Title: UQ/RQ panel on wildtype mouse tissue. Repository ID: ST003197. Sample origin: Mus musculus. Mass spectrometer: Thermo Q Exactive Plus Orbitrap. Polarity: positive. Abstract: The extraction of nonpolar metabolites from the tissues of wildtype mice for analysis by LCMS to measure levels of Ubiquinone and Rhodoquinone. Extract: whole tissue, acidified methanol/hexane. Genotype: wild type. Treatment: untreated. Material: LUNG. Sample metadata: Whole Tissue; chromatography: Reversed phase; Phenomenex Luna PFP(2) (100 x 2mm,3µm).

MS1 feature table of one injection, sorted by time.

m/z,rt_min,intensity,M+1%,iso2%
856.654,9.01,4.1e4,-,-
859.700,9.01,3.0e4,-,-
793.546,9.01,3.0e4,-,-
888.756,9.01,2.6e4,-,-
633.446,9.01,2.4e4,-,-
900.669,9.01,2.4e4,-,-
833.586,9.01,2.3e4,-,-
821.593,9.01,2.3e4,-,-
851.580,9.01,2.5e4,35,-
681.497,9.01,2.6e4,-,-
797.550,9.01,2.3e4,-,-
963.710,9.01,2.5e4,65,-
833.565,9.02,2.6e4,-,-
800.569,9.02,2.5e4,-,-
925.719,9.03,6.8e4,-,-
953.721,9.04,4.2e4,-,-
967.668,9.04,3.7e4,-,-
631.642,9.04,6.4e4,-,-
774.449,9.04,6.2e4,-,-
647.473,9.04,5.8e4,-,-
889.673,9.04,4.8e4,-,-
916.692,9.04,3.9e4,-,-
775.430,9.04,3.0e4,-,-
770.635,9.04,2.8e4,-,-
830.646,9.04,2.7e4,-,-
755.556,9.04,2.6e4,-,-
818.610,9.04,2.4e4,-,-
737.482,9.04,2.4e4,-,-
995.673,9.04,2.3e4,-,-
925.701,9.04,6.2e4,-,-
621.429,9.05,4.8e4,33,-
675.503,9.05,3.2e4,-,-
902.691,9.06,3.4e4,-,-
721.489,9.06,2.7e4,-,-
749.531,9.06,2.4e4,-,-
977.704,9.06,2.3e4,-,-
631.624,9.06,6.7e4,-,-
926.702,9.06,5.0e4,-,-
967.650,9.06,4.4e4,-,-
616.625,9.06,4.1e4,-,-
952.693,9.06,3.9e4,-,-
953.740,9.06,3.8e4,-,-
803.608,9.06,3.7e4,-,-
605.526,9.06,3.6e4,-,-
829.624,9.06,3.4e4,-,-
793.549,9.06,3.3e4,-,-
770.626,9.06,3.3e4,-,-
942.728,9.06,3.1e4,-,-
930.712,9.06,3.0e4,-,-
743.436,9.06,2.9e4,-,-
954.763,9.06,2.7e4,-,-
634.645,9.06,2.4e4,-,-
975.734,9.06,2.3e4,-,-
831.631,9.06,2.3e4,-,-
709.510,9.06,5.1e4,-,-
814.652,9.06,3.6e4,-,-
853.592,9.06,2.4e4,-,-
783.578,9.06,2.4e4,-,-
737.558,9.07,2.3e4,-,-
782.564,9.07,2.5e4,-,-
750.521,9.08,2.3e4,-,-
813.613,9.08,4.8e4,-,-
701.410,9.08,4.1e4,-,-
967.668,9.08,4.1e4,-,-
673.489,9.08,3.9e4,50,-
952.701,9.08,3.2e4,-,-
788.603,9.08,3.2e4,59,-
834.597,9.08,3.1e4,-,-
833.559,9.08,2.6e4,-,-
745.521,9.08,2.5e4,-,-
633.449,9.08,2.3e4,-,-
797.540,9.08,3.0e4,-,-
968.660,9.09,2.4e4,-,-
853.593,9.09,2.3e4,-,-
901.678,9.10,3.0e4,-,-
723.502,9.10,2.4e4,-,-
701.397,9.10,4.3e4,-,-
757.589,9.10,4.3e4,-,-
950.670,9.10,3.7e4,-,-
635.417,9.10,3.6e4,-,-
733.555,9.10,2.8e4,-,-
727.410,9.10,2.7e4,-,-
812.631,9.10,2.6e4,-,-
877.594,9.10,2.5e4,-,-
600.470,9.10,2.3e4,-,-
774.448,9.10,6.8e4,-,-
677.471,9.10,3.8e4,-,-
969.724,9.10,3.6e4,-,-
787.597,9.10,3.4e4,-,-
827.595,9.10,2.6e4,-,-
899.719,9.11,5.6e4,-,-
953.724,9.11,4.4e4,-,-
967.652,9.11,4.1e4,-,-
810.592,9.11,3.6e4,-,-
901.693,9.11,3.6e4,-,-
802.611,9.11,2.9e4,-,-
888.743,9.11,2.9e4,-,-
977.698,9.11,2.7e4,57,-
648.476,9.11,2.4e4,-,-
828.618,9.11,2.4e4,-,-
